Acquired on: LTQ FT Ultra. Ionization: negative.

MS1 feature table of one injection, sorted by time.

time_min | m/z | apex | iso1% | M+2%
12.50 | 647.199 | 2.3e3 | - | -
12.53 | 487.198 | 6.0e3 | - | -
12.53 | 573.198 | 3.7e3 | - | -
12.53 | 538.238 | 3.4e3 | - | -
12.53 | 527.250 | 3.1e3 | - | -
12.53 | 615.209 | 2.9e3 | - | -
12.53 | 492.160 | 2.6e3 | - | -
12.53 | 733.236 | 2.4e3 | - | -
12.53 | 731.293 | 2.3e3 | - | -
12.56 | 619.240 | 5.9e3 | - | -
12.56 | 463.125 | 5.4e3 | - | -
12.56 | 633.256 | 4.7e3 | - | -
12.56 | 422.191 | 4.5e3 | - | -
12.56 | 506.212 | 4.4e3 | - | -
12.56 | 675.267 | 4.3e3 | - | -
12.56 | 424.206 | 3.8e3 | - | -
12.56 | 617.261 | 3.6e3 | - | -
12.56 | 601.193 | 3.2e3 | - | -
12.56 | 705.277 | 3.2e3 | - | -
12.56 | 496.155 | 3.1e3 | - | -
12.56 | 455.229 | 3.0e3 | - | -
12.56 | 675.230 | 3.0e3 | - | -
12.56 | 707.257 | 2.6e3 | - | -
12.56 | 213.242 | 2.6e3 | - | -
12.56 | 459.131 | 2.4e3 | - | -
12.56 | 719.257 | 2.4e3 | - | -
12.58 | 539.250 | 6.0e3 | - | -
12.58 | 559.219 | 5.2e3 | - | -
12.58 | 335.150 | 4.6e3 | - | -
12.58 | 522.170 | 3.1e3 | - | -
12.58 | 515.229 | 2.3e3 | - | -
12.61 | 621.256 | 5.9e3 | - | -
12.61 | 524.222 | 4.7e3 | - | -
12.61 | 420.139 | 3.1e3 | - | -
12.61 | 601.230 | 3.1e3 | - | -
12.61 | 394.123 | 3.0e3 | - | -
12.61 | 592.212 | 3.0e3 | - | -
12.61 | 525.271 | 2.8e3 | - | -
12.61 | 371.135 | 2.5e3 | - | -
12.61 | 617.188 | 2.5e3 | - | -
